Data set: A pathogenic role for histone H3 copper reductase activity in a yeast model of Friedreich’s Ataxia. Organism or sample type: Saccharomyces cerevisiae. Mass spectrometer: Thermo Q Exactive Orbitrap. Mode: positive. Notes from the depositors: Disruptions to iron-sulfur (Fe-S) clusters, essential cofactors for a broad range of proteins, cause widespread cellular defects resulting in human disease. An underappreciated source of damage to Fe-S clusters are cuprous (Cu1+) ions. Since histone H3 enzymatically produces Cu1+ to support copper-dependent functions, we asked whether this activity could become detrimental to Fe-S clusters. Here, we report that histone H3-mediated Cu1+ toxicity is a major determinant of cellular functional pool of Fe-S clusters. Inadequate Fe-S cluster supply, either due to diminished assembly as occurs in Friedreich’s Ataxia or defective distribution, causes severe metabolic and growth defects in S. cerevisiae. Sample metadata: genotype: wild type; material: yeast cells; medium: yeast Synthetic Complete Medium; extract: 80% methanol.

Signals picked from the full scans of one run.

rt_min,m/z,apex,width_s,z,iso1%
13.12,125.038,2.1e4,169,-,-
13.12,267.071,1.7e4,116,-,-
13.12,133.105,1.6e4,87,-,-
13.12,226.086,1.5e4,67,-,-
13.12,86.097,1.5e4,29,-,-
13.12,201.159,1.2e4,43,-,-
13.12,141.091,1.2e4,29,-,-
13.17,118.086,4.5e5,36,-,-
13.17,276.195,1.0e5,204,-,-
13.17,156.098,2.3e4,66,-,-
13.17,240.171,1.7e4,91,-,-
13.17,307.161,1.5e4,17,-,-
13.17,103.087,1.3e4,50,-,-
13.23,112.087,4.8e5,30,-,-
13.23,130.050,2.7e5,173,-,-
13.23,166.114,1.7e5,43,-,-
13.23,233.137,4.1e4,16,-,-
13.23,122.027,1.7e4,134,-,-
13.23,433.241,1.6e4,189,-,-
13.23,286.201,1.4e4,169,-,-
13.23,124.041,1.3e4,128,-,-
13.23,215.139,1.2e4,97,-,-
13.23,157.061,1.1e4,20,-,-
13.23,250.180,1.1e4,30,-,-
13.29,519.178,6.2e4,126,1,19
13.29,157.074,4.9e4,133,-,-
13.29,136.043,3.2e4,164,-,-
13.29,139.050,2.0e4,176,-,-
13.29,223.096,1.5e4,59,-,-
13.29,278.211,1.4e4,30,-,-
13.34,309.094,2.3e5,142,-,-
13.34,257.149,7.7e4,201,1,15
13.34,340.063,3.6e4,119,-,-
13.34,177.069,1.6e4,104,-,-
13.34,230.117,1.1e4,122,-,-
13.34,174.107,1.1e4,50,-,-
13.39,104.071,5.8e5,62,-,-
13.39,175.054,7.4e4,23,-,-
13.39,143.081,3.7e4,195,-,-
13.39,331.220,3.6e4,43,-,-
13.39,166.615,2.5e4,43,-,-
13.39,170.118,2.2e4,189,-,-
13.39,188.109,2.0e4,23,-,-
13.39,216.123,1.4e4,33,-,-
13.45,251.069,3.7e5,142,-,-
13.45,132.066,1.6e5,207,-,-
13.45,212.123,4.3e4,33,-,-
13.45,224.186,4.0e4,199,-,-
13.45,841.866,3.9e4,23,-,-
13.45,147.107,3.1e4,80,-,-
13.45,156.070,3.0e4,121,-,-
13.45,238.091,2.4e4,103,-,-
13.45,428.036,1.9e4,127,-,-
13.45,158.096,1.7e4,179,-,-
13.50,212.053,9.6e4,23,-,-
13.50,212.139,7.4e4,17,-,-
13.50,164.092,3.0e4,195,-,-
13.50,106.087,2.5e4,198,-,-
13.50,232.118,1.4e4,20,-,-
13.50,188.074,1.4e4,74,-,-
13.50,289.053,1.2e4,33,-,-
13.50,247.101,1.1e4,26,-,-
13.56,310.086,9.3e4,132,-,-
13.56,175.147,7.5e4,36,-,-
13.56,156.055,2.9e4,121,-,-
13.56,156.103,2.8e4,20,-,-
13.56,215.016,1.3e4,139,-,-
13.61,212.058,1.1e5,76,-,-
13.61,212.074,5.4e4,37,-,-
13.61,212.117,4.6e4,27,-,-
13.61,84.045,4.5e4,20,-,-
13.61,175.136,3.6e4,23,-,-
13.61,70.065,2.2e4,60,-,-
13.61,304.248,1.5e4,153,-,-
13.61,308.109,1.5e4,80,-,-
13.61,141.091,1.2e4,132,-,-
13.67,777.109,2.6e4,30,-,-
13.67,205.086,1.9e4,182,-,-
13.67,346.046,1.2e4,97,-,-
13.72,112.087,4.6e5,44,-,-
13.72,118.086,4.4e5,61,-,-
13.72,239.139,2.0e5,201,1,14
13.72,212.077,4.7e4,47,-,-
13.72,149.064,4.3e4,123,-,-
13.72,165.068,2.2e4,182,-,-
13.72,244.190,1.6e4,131,-,-
13.72,136.076,1.5e4,150,-,-
13.72,187.144,1.4e4,70,-,-
13.72,188.092,1.2e4,136,-,-
13.72,220.117,1.2e4,47,-,-
13.78,158.165,8.7e4,44,1,15
13.78,252.073,3.6e4,126,-,-
13.78,166.064,2.5e4,188,-,-
13.78,229.154,2.1e4,185,-,-
13.78,234.133,1.8e4,192,-,-
13.78,141.066,1.3e4,182,-,-
13.78,140.071,1.2e4,20,-,-
13.78,297.961,1.1e4,37,-,-
13.78,171.138,1.1e4,37,-,-
13.78,141.102,1.1e4,40,-,-
13.83,212.087,1.7e5,144,-,-
13.83,175.058,7.3e4,74,-,-
13.83,256.165,6.9e4,198,-,-
13.83,111.056,6.3e4,210,-,-
13.83,348.070,2.6e4,140,-,-
13.83,156.071,2.3e4,91,-,-
13.83,267.127,2.1e4,144,-,-
13.83,70.066,2.1e4,23,-,-
13.83,204.123,1.6e4,173,-,-
13.83,86.097,1.6e4,105,-,-
13.83,213.132,1.2e4,37,-,-
13.89,175.181,8.7e4,37,-,-
13.89,212.009,5.9e4,27,-,-
13.89,331.076,1.7e4,162,-,-
13.89,165.102,1.4e4,166,-,-
13.89,131.081,1.2e4,67,-,-
13.89,262.143,1.1e4,67,-,-
13.95,212.136,8.5e4,53,-,-
13.95,209.075,2.0e4,127,-,-
13.95,137.087,1.8e4,17,-,-
13.95,157.988,1.3e4,132,-,-
14.00,216.145,8.6e5,24,1,9
14.00,203.006,5.1e4,130,-,-
14.00,198.135,3.6e4,24,-,-
14.00,108.577,3.1e4,17,-,-
14.00,172.156,2.5e4,17,-,-
14.06,104.071,5.9e5,20,-,-
14.06,212.174,8.4e4,17,-,-
14.06,175.178,4.8e4,14,-,-
14.06,552.198,3.6e4,14,-,-
14.06,171.076,3.0e4,195,-,-
14.06,174.076,1.7e4,185,-,-
14.06,204.088,1.4e4,51,-,-
14.06,190.071,1.3e4,27,-,-
14.06,269.160,1.2e4,31,-,-
14.06,199.169,1.2e4,136,-,-
14.06,336.180,1.2e4,105,-,-
14.06,250.180,1.1e4,20,-,-
14.06,279.101,1.1e4,44,-,-
14.12,212.129,1.4e5,17,-,-
14.12,253.065,2.0e4,120,-,-
14.12,452.321,1.3e4,136,-,-
14.12,247.166,1.1e4,31,-,-
14.18,212.014,1.5e5,91,-,-
14.18,217.107,1.7e4,176,-,-
14.18,155.081,1.1e4,153,-,-
14.23,158.986,1.6e4,159,-,-
14.23,156.129,1.5e4,82,-,-
14.23,242.158,1.1e4,146,-,-
14.29,104.071,5.7e5,103,-,-
14.29,257.933,5.3e5,17,-,-
14.29,274.959,1.6e5,17,-,-
14.29,262.888,9.3e4,17,-,-
14.29,279.914,5.2e4,17,-,-
14.29,163.133,3.4e4,205,-,-
14.29,284.870,3.1e4,14,-,-
14.29,376.342,1.9e4,185,-,-
14.29,348.310,1.5e4,136,-,-
14.29,232.118,1.3e4,120,-,-
14.29,216.123,1.1e4,27,-,-
14.34,212.122,3.7e4,68,-,-
14.34,227.212,1.4e4,160,-,-
14.40,212.109,5.7e4,143,-,-
14.40,156.025,2.3e4,101,-,-
14.40,316.161,1.6e4,135,-,-
14.40,138.055,1.2e4,153,-,-
14.46,123.040,1.2e5,200,-,-
14.46,212.131,1.2e5,17,-,-
14.46,212.054,9.1e4,17,-,-
14.46,175.086,3.3e4,24,-,-
14.46,228.123,3.2e4,192,-,-
14.46,391.284,2.6e4,195,-,-
14.51,120.066,4.8e5,92,-,-
14.51,330.073,1.5e5,175,-,-
14.51,141.051,5.8e4,195,-,-
14.51,212.077,4.0e4,68,-,-
14.51,275.091,3.1e4,118,-,-
14.51,221.017,1.4e4,117,-,-
14.51,249.134,1.4e4,159,-,-
14.51,201.159,1.3e4,113,-,-
14.51,244.033,1.2e4,107,-,-
14.57,247.140,3.4e4,20,-,-
14.57,382.200,3.2e4,147,-,-
14.57,70.066,2.6e4,54,-,-
14.57,291.068,2.1e4,88,-,-
14.57,148.110,1.6e4,65,-,-
14.57,198.017,1.6e4,153,-,-
14.57,343.153,1.3e4,71,-,-
14.57,212.148,1.3e4,34,-,-
14.57,205.118,1.2e4,82,-,-
14.57,103.087,1.2e4,109,-,-
14.63,118.086,3.8e5,17,-,-
14.63,315.158,1.2e5,157,-,-
14.63,217.950,2.0e4,139,-,-
14.63,260.010,1.3e4,81,-,-
14.63,250.180,1.1e4,37,-,-
14.68,218.984,2.9e4,131,-,-
14.68,189.062,1.8e4,146,-,-
14.73,175.113,4.3e4,62,-,-
14.73,138.058,2.4e4,146,-,-
14.73,332.053,2.4e4,58,-,-
14.73,285.148,1.7e4,136,-,-
14.73,244.117,1.6e4,156,-,-
14.73,171.100,1.4e4,126,-,-
14.73,117.070,1.3e4,160,-,-
14.73,269.160,1.1e4,30,-,-
14.73,147.084,1.1e4,76,-,-
14.79,164.067,1.6e5,201,-,-
14.79,139.018,1.3e5,182,-,-
14.79,97.992,2.9e4,189,-,-
14.79,198.001,1.3e4,103,-,-
14.85,116.082,1.4e5,30,-,-
14.85,212.060,1.3e5,113,-,-
14.85,212.117,3.9e4,20,-,-
14.85,156.991,3.5e4,156,-,-
14.85,212.077,3.4e4,82,-,-
14.85,197.017,2.5e4,126,-,-
14.85,242.999,2.0e4,105,-,-
14.85,201.973,1.8e4,139,-,-
14.85,70.066,1.6e4,34,-,-
14.85,199.015,1.5e4,136,-,-
14.85,226.107,1.2e4,72,-,-
14.85,310.179,1.2e4,40,-,-
14.85,187.096,1.1e4,132,-,-
14.85,112.051,1.1e4,55,-,-
14.91,212.127,1.2e5,48,-,-
14.91,122.081,3.5e4,204,-,-
14.91,243.137,2.5e4,115,-,-
14.91,157.028,1.6e4,159,-,-
14.91,201.112,1.1e4,82,-,-
15.02,180.044,5.0e4,192,-,-
15.02,175.180,3.4e4,45,-,-
15.02,135.101,2.4e4,192,-,-
15.02,327.008,2.0e4,96,-,-
15.02,273.051,1.7e4,129,-,-
15.02,289.053,1.6e4,58,-,-
15.02,290.034,1.4e4,72,-,-
15.02,240.925,1.4e4,79,-,-
15.02,140.071,1.1e4,69,-,-
15.08,193.095,3.4e4,82,-,-
15.08,354.035,2.9e4,72,-,-
15.08,252.049,1.1e4,27,-,-
15.13,262.907,2.1e4,62,-,-
15.19,191.077,6.0e4,79,-,-
15.19,352.055,4.8e4,65,-,-
15.19,178.058,2.9e4,149,-,-
15.19,223.954,2.3e4,75,-,-
15.25,216.066,2.3e4,52,-,-
15.25,381.297,1.5e4,62,-,-
15.25,195.983,1.2e4,55,-,-
15.31,142.948,1.6e5,72,-,-
15.31,445.164,3.7e4,62,-,-
15.31,183.975,1.9e4,59,-,-
15.37,212.064,1.1e5,35,-,-
15.37,212.131,1.0e5,28,-,-
15.37,212.078,3.3e4,35,-,-
15.37,374.036,3.1e4,48,-,-
15.37,212.033,3.1e4,62,-,-
15.37,203.956,2.7e4,52,-,-
15.37,274.057,2.0e4,96,-,-
15.37,497.980,1.9e4,86,-,-
15.37,136.950,1.6e4,62,-,-
15.37,841.867,1.4e4,31,-,-
15.37,261.121,1.4e4,65,-,-
15.37,236.081,1.3e4,45,-,-
15.42,220.925,1.6e4,82,-,-
15.48,212.011,8.3e4,31,-,-
15.48,212.049,1.8e4,52,-,-
15.48,256.132,1.3e4,21,-,-
15.54,118.086,3.5e5,55,-,-
15.54,164.930,1.3e5,52,-,-
15.54,186.944,6.6e4,49,-,-
15.54,146.165,6.3e4,282,-,-
15.54,202.922,5.7e4,45,-,-
15.54,120.972,5.0e4,55,-,-
15.54,143.040,4.8e4,153,-,-
15.54,122.006,4.2e4,92,-,-
15.54,137.984,3.5e4,89,-,-
15.54,405.199,2.6e4,72,-,-
15.54,340.041,2.5e4,45,-,-
15.54,163.033,2.1e4,102,-,-
15.54,376.017,1.7e4,52,-,-
15.54,180.964,1.5e4,35,-,-
15.54,252.025,1.1e4,45,-,-
15.54,248.912,1.1e4,38,-,-
15.59,234.077,1.2e6,86,1,7
15.59,256.059,7.0e4,62,-,-
15.59,119.040,4.6e4,123,-,-
15.59,175.142,2.5e4,24,-,-
15.59,166.975,2.3e4,52,-,-
15.59,219.983,1.6e4,102,-,-
15.59,239.932,1.5e4,59,-,-
15.59,244.903,1.5e4,45,-,-
15.59,297.040,1.2e4,35,-,-
15.65,226.936,4.7e4,38,-,-
15.65,186.912,4.3e4,41,-,-
15.65,231.069,3.0e4,48,-,-
15.65,162.929,2.8e4,52,-,-
15.65,268.893,2.8e4,38,-,-
15.65,166.046,2.7e4,163,-,-
15.65,140.971,2.6e4,52,-,-
15.65,204.923,2.5e4,41,-,-
15.65,222.921,2.4e4,55,-,-
15.65,166.107,1.7e4,173,-,-
15.65,206.944,1.7e4,38,-,-
15.65,218.948,1.4e4,48,-,-
15.65,228.951,1.1e4,41,-,-
15.71,128.954,4.1e5,45,-,-
15.71,168.946,2.1e5,38,-,-
15.71,234.918,8.2e4,31,-,-
15.71,296.918,5.7e4,24,-,-
15.71,226.904,3.4e4,38,-,-
15.71,296.051,3.3e4,48,-,-
15.71,274.936,2.6e4,38,-,-
15.71,292.908,2.6e4,35,-,-
15.71,106.972,1.8e4,55,-,-
15.71,212.935,1.6e4,38,-,-
15.71,266.897,1.5e4,24,-,-
15.71,310.912,1.3e4,35,-,-
15.77,184.920,1.7e5,14,-,-
15.77,212.127,1.2e5,35,1,8
15.77,250.891,8.2e4,14,-,-
15.77,212.014,8.2e4,18,-,-
15.77,180.904,4.6e4,11,-,-
15.77,218.896,2.8e4,11,-,-
15.77,158.922,2.7e4,21,-,-
15.77,308.884,2.0e4,21,-,-
15.77,223.096,1.1e4,31,-,-
15.83,272.033,2.6e4,14,-,-
15.83,141.113,1.4e4,69,-,-
15.89,94.930,1.0e6,14,-,-
15.89,144.927,5.7e5,17,-,-
15.89,200.894,2.6e5,14,-,-
15.89,146.925,4.1e4,14,-,-
15.89,209.069,3.2e4,17,-,-
15.89,169.097,1.6e4,17,-,-
15.94,122.946,2.0e5,16,-,-
15.94,282.839,1.6e5,14,-,-
15.94,344.839,8.5e4,13,-,-
15.94,232.040,4.5e4,14,-,-
16.00,260.857,1.1e6,18,-,-
16.00,162.899,9.6e5,18,-,-
16.00,79.990,8.8e5,12,1,7
16.00,78.956,6.0e5,16,-,-
16.00,322.858,4.8e5,18,-,-
16.00,218.866,3.7e5,18,-,-
16.00,262.855,2.3e5,18,-,-
16.00,424.812,1.4e5,15,-,-
16.00,356.777,8.5e4,18,-,-
16.04,360.813,9.6e5,18,-,-
16.04,622.726,7.1e5,18,-,-
16.04,460.769,7.0e5,15,-,-
16.04,300.811,4.5e5,18,-,-
16.04,522.770,4.1e5,18,-,-
16.04,398.769,3.9e5,15,-,-
16.04,70.966,3.8e5,8,-,-
16.04,422.814,3.5e5,15,-,-
16.04,624.725,3.4e5,15,-,-
16.04,362.811,2.8e5,18,-,-
16.04,462.767,2.7e5,18,-,-
16.04,722.682,2.5e5,15,-,-
16.04,354.779,2.4e5,18,-,-
16.04,822.638,2.4e5,15,-,-
16.04,662.680,2.1e5,15,-,-
16.04,700.668,1.9e5,15,1,47
16.04,762.636,1.8e5,18,-,-
16.04,524.768,1.7e5,18,-,-
16.04,724.680,1.6e5,15,-,-
16.04,176.842,1.5e5,34,-,-
16.04,649.691,1.4e5,18,-,-
16.04,176.897,1.4e5,34,-,-
16.04,400.767,1.3e5,18,-,-
16.04,562.724,1.2e5,15,-,-
16.04,650.690,1.2e5,18,-,-
16.04,824.636,1.1e5,18,-,-
16.04,324.855,1.1e5,21,-,-
16.04,800.625,1.1e5,18,-,-
16.04,719.646,1.1e5,18,1,69
16.04,769.623,1.0e5,15,-,-
16.04,498.725,1.0e5,21,-,-
16.04,924.593,8.3e4,15,-,-
16.04,718.645,8.1e4,12,-,-
16.04,626.721,8.0e4,15,-,-
16.04,962.548,7.2e4,21,-,-
16.04,599.713,6.4e4,12,-,-
16.04,800.592,6.0e4,18,-,-
16.04,212.852,4.9e4,44,-,-
16.09,614.656,8.6e5,21,1,20
16.09,976.525,8.5e5,21,1,27
16.09,176.937,7.6e5,15,-,-
16.09,742.653,6.2e5,21,1,11
16.09,280.827,6.1e5,28,-,-
16.09,542.740,5.4e5,21,-,-
16.09,596.677,4.5e5,21,1,51
16.09,176.814,4.2e5,27,-,-
16.09,94.940,4.1e5,24,-,-
16.09,342.827,3.7e5,24,-,-
16.09,908.568,3.6e5,18,1,78
16.09,236.838,3.3e5,28,-,-
16.09,595.677,3.1e5,21,-,-
